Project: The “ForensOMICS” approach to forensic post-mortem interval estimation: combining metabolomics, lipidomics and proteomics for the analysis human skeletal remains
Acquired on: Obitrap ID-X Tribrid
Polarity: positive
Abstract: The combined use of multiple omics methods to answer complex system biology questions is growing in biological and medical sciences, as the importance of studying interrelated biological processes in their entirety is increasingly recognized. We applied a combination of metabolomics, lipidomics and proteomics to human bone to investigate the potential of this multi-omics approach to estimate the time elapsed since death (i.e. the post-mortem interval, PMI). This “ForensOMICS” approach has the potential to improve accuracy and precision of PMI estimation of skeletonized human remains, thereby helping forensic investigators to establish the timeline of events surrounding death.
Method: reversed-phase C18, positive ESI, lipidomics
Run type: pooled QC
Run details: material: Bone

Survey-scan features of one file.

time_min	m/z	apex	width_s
14.03	568.4798	8.2e5	4
14.03	526.3965	8.1e5	4
14.03	932.1388	8.0e5	4
14.03	903.1315	7.7e5	8
14.03	695.4831	7.5e5	9
14.03	656.7888	7.4e5	5
14.03	683.9737	7.4e5	7
14.03	709.8242	7.2e5	9
14.03	1098.8003	7.1e5	7
14.03	1010.7489	7.0e5	4
14.03	614.4497	6.6e5	11
14.03	672.5270	6.5e5	8
14.03	716.5532	6.4e5	6
14.03	1011.6914	6.4e5	18
14.03	629.4709	6.1e5	9
14.03	639.9475	5.8e5	6
14.03	776.4895	5.7e5	14
14.03	966.7209	5.7e5	6
14.03	818.6483	5.7e5	6
14.03	990.6824	5.0e5	8
14.03	820.6009	4.9e5	4
14.03	727.9996	4.9e5	8
14.05	689.5233	5.0e5	5
14.06	567.0285	1.6e6	3
14.06	394.3542	1.4e6	3
14.06	798.0012	1.4e6	4
14.06	841.5245	1.2e6	2
14.06	954.1523	9.4e5	3
14.06	688.4369	8.4e5	6
14.06	567.6976	6.8e5	4
14.06	577.8701	6.0e5	4
14.06	479.6455	5.6e5	3
14.06	885.5517	5.6e5	11
14.06	477.3111	5.6e5	2
14.06	675.4775	4.9e5	18
14.09	890.8551	7.8e5	7
14.09	582.3730	5.0e5	11
14.11	640.7404	5.2e5	14
14.14	864.8389	8.7e5	6
14.14	891.8579	6.1e5	6
14.14	669.9581	5.0e5	6
14.15	876.8014	2.1e6	2
14.15	874.7864	1.8e6	2
14.15	902.8174	1.7e6	2
14.15	848.7705	9.8e5	3
14.15	901.8066	8.9e5	3
14.18	504.7036	8.4e5	5
14.23	793.5672	6.4e5	10
14.26	640.4057	5.2e5	5
14.28	642.1137	8.4e5	7
14.28	934.8810	6.7e5	5
14.28	960.8971	5.8e5	8
14.32	510.3687	1.1e6	3
14.32	657.1237	6.0e5	3
14.32	675.4768	5.5e5	5
14.33	479.3112	5.5e5	14
14.34	874.7861	2.3e6	3
14.34	876.8005	2.0e6	3
14.34	848.7701	1.5e6	3
14.34	902.8163	1.5e6	2
14.34	900.8016	1.3e6	3
14.34	872.7707	1.2e6	4
14.34	898.7877	6.8e5	4
14.34	904.8304	6.4e5	4
14.34	534.7224	5.0e5	20
14.38	582.3730	6.2e5	5
14.41	705.9868	5.3e5	10
14.42	644.4960	2.3e6	2
14.42	746.5642	2.1e6	2
14.42	817.6455	2.1e6	2
14.42	753.4731	1.9e6	2
14.42	1184.8470	1.9e6	2
14.42	815.0791	1.9e6	2
14.42	945.6533	1.7e6	2
14.42	700.5588	1.7e6	2
14.42	773.6196	1.7e6	2
14.42	967.6660	1.6e6	2
14.42	833.6405	1.5e6	2
14.42	540.4484	1.5e6	4
14.42	599.3812	1.5e6	2
14.42	615.4873	1.5e6	2
14.42	651.1228	1.4e6	8
14.42	640.5373	1.4e6	4
14.42	651.7917	1.4e6	2
14.42	688.5222	1.3e6	2
14.42	732.5484	1.3e6	2
14.42	924.6427	1.2e6	6
14.42	496.4226	1.2e6	2
14.42	822.7551	1.2e6	2
14.42	779.0503	1.2e6	2
14.42	790.5900	1.2e6	2
14.42	909.6240	1.1e6	2
14.42	628.5010	1.1e6	2
14.42	931.6379	1.1e6	2
14.42	612.5060	1.0e6	2
14.42	859.1047	1.0e6	5
14.42	683.5019	9.8e5	2
14.42	513.4207	9.2e5	2
14.42	557.4451	8.5e5	2
14.42	685.5667	7.9e5	2
